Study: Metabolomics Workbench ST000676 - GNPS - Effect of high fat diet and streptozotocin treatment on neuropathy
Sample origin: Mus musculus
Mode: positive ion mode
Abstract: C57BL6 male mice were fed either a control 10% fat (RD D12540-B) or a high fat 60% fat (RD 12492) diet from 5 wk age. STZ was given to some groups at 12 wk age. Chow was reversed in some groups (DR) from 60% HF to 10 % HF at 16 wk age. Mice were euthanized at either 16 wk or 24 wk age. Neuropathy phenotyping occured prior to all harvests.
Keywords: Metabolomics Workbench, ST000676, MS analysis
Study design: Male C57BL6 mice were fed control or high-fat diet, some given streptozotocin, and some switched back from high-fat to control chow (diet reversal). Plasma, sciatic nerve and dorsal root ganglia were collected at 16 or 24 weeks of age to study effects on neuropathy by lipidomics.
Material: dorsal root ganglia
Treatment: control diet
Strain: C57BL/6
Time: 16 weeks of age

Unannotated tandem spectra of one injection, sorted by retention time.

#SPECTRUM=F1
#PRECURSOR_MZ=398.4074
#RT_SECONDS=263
m/z	Abund
59.0618	13
59.0738	4
88.1147	3
93.0706	2
173.0388	3
284.3004	9
338.3472	22
339.3263	2
340.3503	26
340.3658	9
342.3503	9
380.3902	3
381.2460	5
381.3388	5
381.3707	28
381.3971	15
398.4071	100
//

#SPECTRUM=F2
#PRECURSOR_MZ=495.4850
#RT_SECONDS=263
m/z	Abund
268.3018	2
301.1403	3
308.3258	3
348.3239	2
349.3236	4
413.2658	79
437.4255	3
477.4631	4
477.4808	13
478.4490	4
495.4873	100
//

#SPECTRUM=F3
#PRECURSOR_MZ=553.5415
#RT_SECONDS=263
m/z	Abund
59.0632	4
89.0600	3
133.0832	6
177.1101	4
283.1740	6
284.3224	4
285.3364	6
477.4714	24
478.4583	3
492.4273	7
495.4868	100
518.4263	3
535.4487	4
535.4891	2
536.4609	74
553.5422	13
//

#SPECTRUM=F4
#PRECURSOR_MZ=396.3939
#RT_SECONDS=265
m/z	Abund
58.8918	3
59.0631	35
69.0716	1
270.3140	2
271.3156	2
295.2022	4
326.3348	9
336.3530	2
336.3617	2
338.3408	29
361.3475	3
378.3850	14
379.3568	7
396.3892	100
//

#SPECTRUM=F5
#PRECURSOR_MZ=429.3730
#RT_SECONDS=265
m/z	Abund
59.0620	2
83.0881	1
88.1114	2
145.0308	1
199.1563	1
253.1958	1
285.3383	1
325.3688	3
370.3160	5
383.3402	15
393.2391	2
394.3777	2
411.2419	4
412.3790	3
429.3669	100
//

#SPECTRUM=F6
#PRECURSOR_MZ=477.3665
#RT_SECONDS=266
m/z	Abund
59.0635	17
86.0677	1
86.0781	1
88.1133	1
163.1112	2
355.2574	1
376.2744	4
394.2460	1
436.3126	9
436.3351	1
459.4431	1
460.2796	12
477.3648	100
//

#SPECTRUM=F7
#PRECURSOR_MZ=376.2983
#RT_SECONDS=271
m/z	Abund
57.0736	1
85.0985	1
95.0890	1
167.0916	1
256.9676	2
267.2654	3
267.2816	1
285.2727	2
338.3321	1
341.1960	4
341.3016	16
359.3164	17
359.3528	4
374.2701	4
376.2968	100
//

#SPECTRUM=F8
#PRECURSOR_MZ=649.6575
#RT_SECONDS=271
m/z	Abund
149.0240	3
184.0687	2
268.3029	15
269.3030	11
270.3214	4
284.3339	12
311.3078	20
311.3533	3
312.3236	100
312.3619	10
324.3549	3
338.3441	52
338.3723	4
352.3435	3
366.3723	5
562.3942	2
604.4958	2
649.6530	69
//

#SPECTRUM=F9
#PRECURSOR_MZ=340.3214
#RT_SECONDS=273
m/z	Abund
70.0682	1
254.2839	41
270.3149	1
280.3009	4
284.2936	2
298.3090	22
305.3116	2
323.3203	4
340.3249	100
//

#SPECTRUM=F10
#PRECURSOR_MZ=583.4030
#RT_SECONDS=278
m/z	Abund
111.0901	62
111.1109	2
270.3160	20
270.3270	5
271.3073	2
271.3154	7
272.3182	2
326.3503	1
583.3981	100
//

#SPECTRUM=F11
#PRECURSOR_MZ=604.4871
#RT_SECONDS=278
m/z	Abund
132.1129	4
132.1380	34
205.0873	3
279.1544	4
326.3397	100
//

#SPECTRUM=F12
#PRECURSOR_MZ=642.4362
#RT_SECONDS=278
m/z	Abund
105.0707	3
111.0514	3
170.1337	5
239.2369	23
367.2854	6
369.2214	4
385.2986	54
414.2818	2
467.3679	6
487.3413	37
505.3488	80
519.3354	4
625.3370	3
625.4069	67
642.4379	100
//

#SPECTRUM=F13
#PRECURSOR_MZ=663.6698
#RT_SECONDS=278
m/z	Abund
184.0684	3
191.1560	3
270.3122	4
284.3329	3
326.3399	100
352.3535	3
495.2634	8
551.3140	7
551.3402	4
603.5167	4
607.3752	2
607.4041	8
663.6793	24
//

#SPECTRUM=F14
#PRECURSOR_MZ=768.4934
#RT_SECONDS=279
m/z	Abund
296.3305	46
361.1888	15
417.2484	19
473.3167	100
490.3401	30
768.4845	8
//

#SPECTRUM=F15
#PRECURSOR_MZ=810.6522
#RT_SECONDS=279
m/z	Abund
254.2066	2
255.1921	2
305.1237	3
305.1385	2
335.2411	6
338.3454	11
338.3771	43
353.2445	9
353.2652	4
354.2554	16
355.2519	9
361.1959	14
371.2596	17
372.2593	28
373.2683	20
389.2685	11
390.2706	25
391.2732	18
417.2559	34
473.3148	100
535.3275	2
621.4464	3
621.4886	4
630.5236	9
631.5298	7
775.5403	4
775.5620	8
775.6014	4
793.4980	4
793.5302	3
793.5481	2
//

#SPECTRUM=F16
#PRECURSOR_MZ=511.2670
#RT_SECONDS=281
m/z	Abund
59.0654	1
410.3032	5
476.2578	4
476.4087	1
494.2657	11
511.2707	100
//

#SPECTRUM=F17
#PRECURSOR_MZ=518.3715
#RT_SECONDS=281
m/z	Abund
159.0681	2
249.0663	3
305.1257	12
360.3416	4
361.1957	36
381.2851	9
381.3080	2
415.9692	2
417.2600	26
473.3159	62
473.3474	3
483.3749	3
518.3770	100
//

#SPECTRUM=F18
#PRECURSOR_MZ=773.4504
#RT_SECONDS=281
m/z	Abund
184.0715	8
219.1703	2
269.1817	2
300.3213	3
301.1443	10
317.2172	7
335.2421	11
353.2404	9
353.2698	2
493.7293	3
495.2982	100
497.3080	3
515.2782	3
755.5786	8
773.4534	53
//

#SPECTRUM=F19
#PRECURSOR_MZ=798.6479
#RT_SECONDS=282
m/z	Abund
149.0215	21
167.0363	9
184.0700	13
261.1435	3
279.1604	15
285.2446	9
311.2674	5
326.2811	6
326.3362	9
326.3588	5
326.3783	7
326.3976	4
381.2429	3
391.2862	100
417.2628	6
473.3130	4
521.4557	14
539.4455	3
718.5233	6
718.5535	8
718.5798	3
780.5497	49
780.5939	3
//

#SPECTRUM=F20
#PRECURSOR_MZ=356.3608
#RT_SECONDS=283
m/z	Abund
57.0783	1
59.0624	14
60.0452	2
71.0891	1
88.1165	2
114.0921	6
136.1215	1
280.3025	8
298.3100	20
304.3072	6
321.3080	3
322.3167	8
338.2856	2
338.3415	21
338.3683	5
338.3872	5
339.3437	55
356.3562	100
//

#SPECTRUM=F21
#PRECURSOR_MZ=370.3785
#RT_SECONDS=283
m/z	Abund
58.0690	3
59.0625	100
81.0648	3
83.0848	2
88.1100	6
123.1192	3
199.9695	4
201.9657	10
227.1413	4
282.3155	24
312.3265	40
324.3182	6
328.0732	6
352.3859	17
352.4032	12
353.2606	3
353.3331	28
//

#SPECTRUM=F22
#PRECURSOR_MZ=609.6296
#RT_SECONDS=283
m/z	Abund
59.0660	2
270.3101	19
271.3165	9
284.3232	11
284.3395	13
298.3113	100
298.3454	17
460.2979	6
460.3264	13
460.3441	18
522.4866	6
549.3202	12
592.3530	22
592.3753	10
609.6224	29
//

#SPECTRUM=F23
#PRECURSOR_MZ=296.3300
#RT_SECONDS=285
m/z	Abund
121.0285	3
149.0235	100
205.0859	18
279.1596	17
296.3309	21
//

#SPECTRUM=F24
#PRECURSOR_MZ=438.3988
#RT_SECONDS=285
m/z	Abund
59.0619	13
88.1141	15
113.0557	1
127.1474	1
128.1496	6
149.0249	5
151.0351	12
155.0322	7
173.0410	3
177.1583	2
218.0504	8
239.1484	10
262.0526	6
377.1196	3
378.1318	39
380.3419	42
380.3686	10
397.2868	41
397.3086	18
403.2314	3
420.3948	11
420.4324	5
420.4512	3
421.3204	31
421.3445	14
421.4416	8
438.3994	100
//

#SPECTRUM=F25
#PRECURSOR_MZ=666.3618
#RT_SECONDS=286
m/z	Abund
271.1986	3
301.1415	3
340.3558	4
433.1542	5
453.1181	3
509.1731	7
509.1924	10
551.4986	10
565.2418	13
621.3120	80
631.5914	5
666.3657	100
//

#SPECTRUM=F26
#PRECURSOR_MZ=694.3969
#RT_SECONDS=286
m/z	Abund
253.2455	2
303.1500	3
415.2660	3
579.5311	100
677.4845	3
677.5273	5
694.3975	49
//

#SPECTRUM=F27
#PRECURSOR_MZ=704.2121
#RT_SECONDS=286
m/z	Abund
223.0629	6
224.0414	3
224.0626	1
225.0662	4
281.0506	6
283.0508	2
299.0869	1
342.0127	2
343.0008	1
343.0160	10
355.0646	8
356.0721	5
357.0624	14
371.0965	17
371.1112	3
372.0967	12
373.0906	8
373.1058	11
429.1137	5
430.1045	4
431.0864	13
431.1121	1
445.1182	15
446.1265	9
447.1224	24
521.1331	4
644.2771	1
669.1678	3
669.1869	10
687.2032	12
704.2133	100
//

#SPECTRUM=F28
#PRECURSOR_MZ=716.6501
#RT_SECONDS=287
m/z	Abund
149.0203	13
279.1644	3
298.3102	18
298.3447	16
326.2867	10
326.3436	80
326.3778	100
383.2532	4
391.2802	26
421.3156	2
601.5231	6
681.5280	5
699.3931	3
699.5013	7
716.6445	80
//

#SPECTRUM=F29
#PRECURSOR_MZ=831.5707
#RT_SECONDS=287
m/z	Abund
301.1567	3
413.2625	100
439.8837	4
441.2949	66
831.5616	83
//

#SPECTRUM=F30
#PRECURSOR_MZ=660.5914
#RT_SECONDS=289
m/z	Abund
184.0733	60
270.3142	100
660.5969	17
//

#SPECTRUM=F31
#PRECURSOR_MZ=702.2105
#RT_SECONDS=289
m/z	Abund
184.0729	46
207.0286	4
223.0668	41
266.9934	20
281.0484	10
281.0660	15
297.0905	16
312.3172	8
312.3280	43
315.0905	16
355.0661	74
371.1087	100
445.1171	82
445.1411	19
667.4806	32
685.4445	8
//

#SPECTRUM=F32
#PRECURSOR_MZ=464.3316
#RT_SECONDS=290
m/z	Abund
59.0636	25
74.0982	41
88.1109	1
111.0862	1
133.0842	1
139.1219	4
149.0221	5
254.2859	1
256.2952	3
278.1194	1
282.3085	2
293.1695	2
411.3568	2
417.3306	2
419.3168	19
423.3220	1
429.0974	1
432.3783	2
446.3720	1
446.4042	4
447.1238	3
447.4062	23
464.3384	100
//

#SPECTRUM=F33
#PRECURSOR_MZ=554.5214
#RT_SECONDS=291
m/z	Abund
59.0635	7
270.3188	2
368.3513	3
371.1196	2
453.3857	5
478.4571	20
496.2509	3
496.4698	70
496.4995	10
519.4854	3
536.4575	3
536.5171	2
554.5218	100
//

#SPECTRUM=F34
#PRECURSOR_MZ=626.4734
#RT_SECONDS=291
m/z	Abund
300.3253	5
301.1395	100
327.3467	2
348.3165	6
348.3326	3
568.5131	2
609.3364	3
626.4705	60
//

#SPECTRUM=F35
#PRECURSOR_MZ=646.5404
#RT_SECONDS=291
m/z	Abund
253.1950	10
254.2032	4
256.2987	3
271.2054	6
307.2438	5
325.2632	3
335.2398	11
353.2470	55
368.3518	100
368.4257	13
371.2594	72
389.2658	78
611.4287	2
629.5052	13
646.5443	90
//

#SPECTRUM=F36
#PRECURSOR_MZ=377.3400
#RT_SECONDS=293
m/z	Abund
59.0620	1
149.0225	4
160.9891	1
167.0325	1
214.9576	1
217.0518	5
256.9639	16
261.0445	7
268.2624	1
274.9768	3
342.3065	7
359.3661	2
360.3220	4
377.3395	100
//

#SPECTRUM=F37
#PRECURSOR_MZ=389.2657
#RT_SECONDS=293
m/z	Abund
71.0862	3
88.1135	9
95.0850	13
112.0423	7
123.1155	9
129.0533	23
130.0591	11
133.0983	4
143.0808	12
147.0621	6
149.0226	13
159.1079	2
167.0353	9
242.1909	12
253.1989	16
271.2076	11
307.2393	12
317.2202	15
329.0777	3
348.3242	28
353.2356	29
353.2519	37
371.2489	71
371.2722	6
372.3215	100
372.3474	24
//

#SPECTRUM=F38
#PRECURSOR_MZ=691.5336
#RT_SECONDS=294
m/z	Abund
184.0715	5
300.3273	6
301.1400	27
301.3300	6
413.2672	100
691.5427	31
//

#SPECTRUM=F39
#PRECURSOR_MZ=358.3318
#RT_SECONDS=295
m/z	Abund
98.9784	2
152.0574	2
165.0640	4
167.0889	4
215.0257	5
228.0881	4
229.0392	8
254.2772	5
254.2989	7
256.9655	12
265.0605	2
298.2945	4
298.3171	3
299.3094	3
300.3215	6
301.1437	3
315.7420	2
340.3209	26
341.0937	100
341.2231	9
341.3242	4
358.3282	15
//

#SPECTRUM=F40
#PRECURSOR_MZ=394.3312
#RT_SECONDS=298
m/z	Abund
59.0663	8
81.0725	3
116.1055	5
124.0803	9
149.0227	22
150.0264	31
151.0220	17
151.0352	14
152.0240	6
152.0406	4
169.0340	6
169.0416	2
239.1443	7
281.1660	28
282.1578	3
308.2906	5
336.2893	12
352.2827	78
377.2536	12
377.2749	9
377.3352	9
394.3278	100
//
